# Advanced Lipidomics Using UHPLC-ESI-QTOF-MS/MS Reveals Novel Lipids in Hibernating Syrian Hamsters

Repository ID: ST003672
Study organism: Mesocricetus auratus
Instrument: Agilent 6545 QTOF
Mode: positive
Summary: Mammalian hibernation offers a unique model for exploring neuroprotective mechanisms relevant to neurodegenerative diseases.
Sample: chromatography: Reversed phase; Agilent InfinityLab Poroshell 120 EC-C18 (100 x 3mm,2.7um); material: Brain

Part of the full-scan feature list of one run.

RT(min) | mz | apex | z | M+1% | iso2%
6.13 | 606.4592 | 5.0e2 | - | - | -
6.13 | 564.3585 | 3.9e2 | - | - | -
6.13 | 843.5911 | 3.5e2 | - | - | -
6.13 | 171.1565 | 3.1e2 | - | - | -
6.13 | 129.1092 | 2.9e2 | - | - | -
6.15 | 701.5582 | 9.4e2 | - | - | -
6.15 | 425.3646 | 4.6e2 | - | - | -
6.15 | 384.3629 | 3.0e2 | - | - | -
6.18 | 751.5819 | 4.6e2 | - | - | -
6.18 | 435.3788 | 4.3e2 | - | - | -
6.18 | 151.0960 | 3.6e2 | - | - | -
6.20 | 1568.8624 | 1.6e3 | 1 | 100 | -
6.20 | 1546.8821 | 1.6e3 | 1 | 81 | 46
6.20 | 605.4554 | 1.5e3 | - | - | -
6.20 | 864.6523 | 1.2e3 | 1 | 56 | -
6.20 | 826.5924 | 4.6e2 | 1 | 68 | -
6.20 | 553.3890 | 4.5e2 | - | - | -
6.20 | 846.6212 | 4.1e2 | - | - | -
6.20 | 431.3916 | 3.4e2 | - | - | -
6.22 | 830.6260 | 5.1e2 | - | - | -
6.22 | 104.9921 | 4.1e2 | - | - | -
6.22 | 901.3931 | 4.1e2 | - | - | -
6.22 | 760.5823 | 3.8e2 | - | - | -
6.22 | 575.5023 | 3.7e2 | - | - | -
6.22 | 316.2341 | 3.5e2 | - | - | -
6.22 | 236.1269 | 3.4e2 | - | - | -
6.25 | 531.4074 | 1.3e3 | - | - | -
6.25 | 176.1384 | 2.9e2 | - | - | -
6.27 | 665.5454 | 4.6e2 | - | - | -
6.27 | 704.5227 | 3.4e2 | - | - | -
6.27 | 429.3746 | 2.7e2 | - | - | -
6.29 | 164.9259 | 3.7e2 | - | - | -
6.32 | 441.3841 | 1.1e3 | - | - | -
6.32 | 966.2952 | 1.1e3 | 1 | 65 | -
6.32 | 965.2952 | 9.0e2 | - | - | -
6.32 | 924.2690 | 7.1e2 | - | - | -
6.32 | 167.1539 | 4.6e2 | - | - | -
6.34 | 564.4290 | 7.4e2 | - | - | -
6.34 | 808.5127 | 5.3e2 | - | - | -
6.34 | 569.3836 | 3.4e2 | - | - | -
6.34 | 401.3476 | 3.0e2 | - | - | -
6.36 | 385.3446 | 4.8e2 | - | - | -
6.36 | 862.6361 | 3.8e2 | - | - | -
6.36 | 732.5521 | 3.5e2 | - | - | -
6.36 | 782.5314 | 3.0e2 | - | - | -
6.39 | 766.5786 | 1.4e3 | 1 | 71 | -
6.39 | 868.5174 | 8.7e2 | - | - | -
6.39 | 760.5492 | 6.8e2 | 1 | 49 | -
6.39 | 469.3928 | 3.9e2 | - | - | -
6.39 | 828.6069 | 3.2e2 | - | - | -
6.41 | 670.5784 | 4.3e2 | - | - | -
6.41 | 155.1546 | 3.2e2 | - | - | -
6.43 | 699.5490 | 4.2e2 | - | - | -
6.43 | 388.3169 | 3.5e2 | - | - | -
6.46 | 721.5850 | 1.4e3 | 1 | 43 | -
6.46 | 494.5658 | 1.2e3 | 1 | 36 | -
6.46 | 633.5071 | 2.8e2 | - | - | -
6.48 | 669.5778 | 7.4e2 | - | - | -
6.50 | 757.4772 | 5.8e2 | - | - | -
6.50 | 685.5719 | 5.7e2 | - | - | -
6.53 | 955.4917 | 5.4e2 | 2 | 96 | -
6.53 | 842.5904 | 4.8e2 | - | - | -
6.53 | 513.4199 | 4.4e2 | - | - | -
6.53 | 628.4988 | 4.0e2 | - | - | -
6.53 | 665.5464 | 3.9e2 | - | - | -
6.53 | 214.2530 | 3.8e2 | - | - | -
6.53 | 541.4504 | 3.4e2 | - | - | -
6.53 | 966.9841 | 3.4e2 | - | - | -
6.53 | 784.5079 | 3.3e2 | - | - | -
6.53 | 419.3151 | 3.2e2 | - | - | -
6.55 | 657.2356 | 7.0e2 | - | - | -
6.55 | 763.5983 | 3.5e2 | - | - | -
6.55 | 506.3936 | 3.2e2 | - | - | -
6.58 | 705.4442 | 4.8e2 | - | - | -
6.58 | 377.3280 | 4.2e2 | - | - | -
6.58 | 777.5831 | 4.1e2 | - | - | -
6.58 | 659.5184 | 4.0e2 | - | - | -
6.58 | 236.1264 | 3.2e2 | - | - | -
6.58 | 762.6002 | 3.1e2 | - | - | -
6.60 | 549.4875 | 1.5e3 | 1 | 47 | -
6.60 | 739.5255 | 9.3e2 | - | - | -
6.60 | 683.4618 | 6.8e2 | - | - | -
6.60 | 151.0960 | 5.5e2 | - | - | -
6.60 | 333.3345 | 3.2e2 | - | - | -
6.60 | 112.1123 | 2.7e2 | - | - | -
6.62 | 644.5456 | 6.0e2 | - | - | -
6.62 | 695.5920 | 5.4e2 | - | - | -
6.62 | 924.0150 | 3.4e2 | - | - | -
6.65 | 710.5928 | 1.8e3 | 1 | 45 | -
6.65 | 808.5603 | 1.6e3 | 1 | 58 | -
6.65 | 103.1311 | 8.9e2 | - | - | -
6.65 | 429.2898 | 3.3e2 | - | - | -
6.65 | 312.3626 | 3.0e2 | - | - | -
6.67 | 744.5531 | 2.7e2 | - | - | -
6.69 | 443.3994 | 1.4e3 | - | - | -
6.69 | 802.5952 | 1.3e3 | - | - | -
6.69 | 572.4527 | 2.5e2 | - | - | -
6.71 | 165.0540 | 4.4e2 | - | - | -
6.71 | 226.1336 | 4.3e2 | - | - | -
6.74 | 733.4768 | 7.4e2 | - | - | -
6.74 | 790.5922 | 3.2e2 | - | - | -
6.76 | 184.1694 | 5.0e2 | - | - | -
6.76 | 367.3358 | 4.6e2 | - | - | -
6.76 | 164.9242 | 3.8e2 | - | - | -
6.76 | 143.1254 | 3.0e2 | - | - | -
6.76 | 395.3040 | 2.6e2 | - | - | -
6.78 | 294.2062 | 5.1e2 | - | - | -
6.78 | 702.5372 | 3.3e2 | - | - | -
6.81 | 551.5024 | 9.2e2 | - | - | -
6.83 | 234.1851 | 4.9e2 | - | - | -
6.83 | 766.5360 | 4.5e2 | - | - | -
6.83 | 670.5779 | 4.4e2 | - | - | -
6.83 | 443.3467 | 3.4e2 | - | - | -
6.83 | 653.5826 | 3.3e2 | - | - | -
6.85 | 733.5491 | 7.9e2 | - | - | -
6.85 | 692.5225 | 7.9e2 | - | - | -
6.85 | 104.9923 | 4.5e2 | - | - | -
6.85 | 718.5374 | 4.2e2 | - | - | -
6.88 | 384.2951 | 3.7e2 | - | - | -
6.88 | 575.5028 | 8.8e2 | - | - | -
6.88 | 633.5065 | 4.1e2 | - | - | -
6.91 | 704.5222 | 1.5e3 | 1 | 49 | -
6.91 | 709.4771 | 4.7e2 | - | - | -
6.91 | 140.1259 | 4.1e2 | - | - | -
6.94 | 745.5492 | 1.4e3 | 1 | 51 | -
6.94 | 558.4208 | 3.2e2 | - | - | -
6.96 | 859.5299 | 8.8e2 | 1 | 51 | -
6.96 | 230.9563 | 4.5e2 | - | - | -
6.96 | 805.6129 | 3.7e2 | - | - | -
6.96 | 236.1283 | 3.3e2 | - | - | -
6.98 | 881.5124 | 6.1e2 | - | - | -
6.98 | 435.2650 | 3.9e2 | - | - | -
7.01 | 667.5608 | 1.5e3 | 1 | 40 | -
7.01 | 782.5311 | 5.8e2 | - | - | -
7.01 | 744.5535 | 5.8e2 | - | - | -
7.01 | 651.5338 | 4.6e2 | - | - | -
7.01 | 287.2076 | 3.7e2 | - | - | -
7.01 | 429.3735 | 2.6e2 | - | - | -
7.03 | 388.3166 | 5.8e2 | - | - | -
7.03 | 497.4248 | 3.3e2 | - | - | -
7.03 | 564.3585 | 3.2e2 | - | - | -
7.03 | 395.3573 | 3.0e2 | - | - | -
7.05 | 772.5502 | 6.7e2 | 1 | 46 | -
7.05 | 695.5912 | 4.6e2 | - | - | -
7.05 | 591.4977 | 2.4e2 | - | - | -
7.08 | 101.1074 | 6.9e2 | - | - | -
7.08 | 463.3161 | 2.9e2 | - | - | -
7.10 | 730.6182 | 1.6e3 | 1 | 50 | -
7.10 | 752.6006 | 5.8e2 | - | - | -
7.10 | 178.1299 | 3.2e2 | - | - | -
7.10 | 371.1609 | 3.1e2 | - | - | -
7.12 | 551.5023 | 9.2e2 | 1 | 45 | -
7.12 | 802.5958 | 6.0e2 | - | - | -
7.12 | 532.4680 | 4.7e2 | - | - | -
7.12 | 810.5740 | 4.6e2 | - | - | -
7.12 | 510.4884 | 4.5e2 | - | - | -
7.12 | 571.4611 | 4.3e2 | - | - | -
7.12 | 377.3302 | 4.0e2 | - | - | -
7.12 | 885.5461 | 3.0e2 | - | - | -
7.15 | 568.5411 | 1.5e3 | 1 | 60 | -
7.15 | 644.4949 | 5.5e2 | - | - | -
7.15 | 152.1066 | 2.9e2 | - | - | -
7.17 | 604.5365 | 3.9e2 | - | - | -
7.17 | 513.4195 | 3.8e2 | - | - | -
7.19 | 360.3613 | 4.2e2 | - | - | -
7.19 | 162.1124 | 3.2e2 | - | - | -
7.19 | 327.2011 | 3.1e2 | - | - | -
7.22 | 693.5775 | 1.2e3 | - | - | -
7.22 | 653.5806 | 5.0e2 | - | - | -
7.24 | 415.2736 | 9.5e2 | - | - | -
7.24 | 713.5674 | 7.6e2 | - | - | -
7.24 | 738.6706 | 7.5e2 | - | - | -
7.24 | 642.5935 | 5.7e2 | - | - | -
7.24 | 746.5572 | 4.8e2 | - | - | -
7.24 | 590.5975 | 3.9e2 | - | - | -
7.24 | 431.3923 | 3.6e2 | - | - | -
7.26 | 370.3542 | 1.2e3 | - | - | -
7.26 | 793.4952 | 9.3e2 | 1 | 48 | -
7.26 | 904.5895 | 7.5e2 | - | - | -
7.26 | 749.5320 | 6.0e2 | - | - | -
7.26 | 718.5370 | 5.7e2 | - | - | -
7.26 | 767.5520 | 4.9e2 | - | - | -
7.26 | 830.6252 | 4.0e2 | - | - | -
7.26 | 425.3653 | 3.7e2 | - | - | -
7.26 | 403.2328 | 3.5e2 | - | - | -
7.26 | 744.5550 | 3.3e2 | - | - | -
7.28 | 931.5279 | 1.7e3 | 1 | 48 | -
7.28 | 776.5782 | 1.1e3 | 1 | 51 | -
7.28 | 766.5593 | 9.0e2 | - | - | -
7.28 | 692.5223 | 6.9e2 | - | - | -
7.28 | 531.4066 | 4.9e2 | - | - | -
7.28 | 392.2882 | 4.1e2 | - | - | -
7.28 | 728.5859 | 3.5e2 | - | - | -
7.28 | 702.5347 | 2.8e2 | - | - | -
7.28 | 824.6622 | 2.7e2 | - | - | -
7.30 | 383.3303 | 1.2e3 | - | - | -
7.30 | 792.5742 | 8.6e2 | 1 | 50 | -
7.30 | 672.5390 | 7.5e2 | - | - | -
7.30 | 148.9536 | 4.5e2 | - | - | -
7.30 | 268.9990 | 4.3e2 | - | - | -
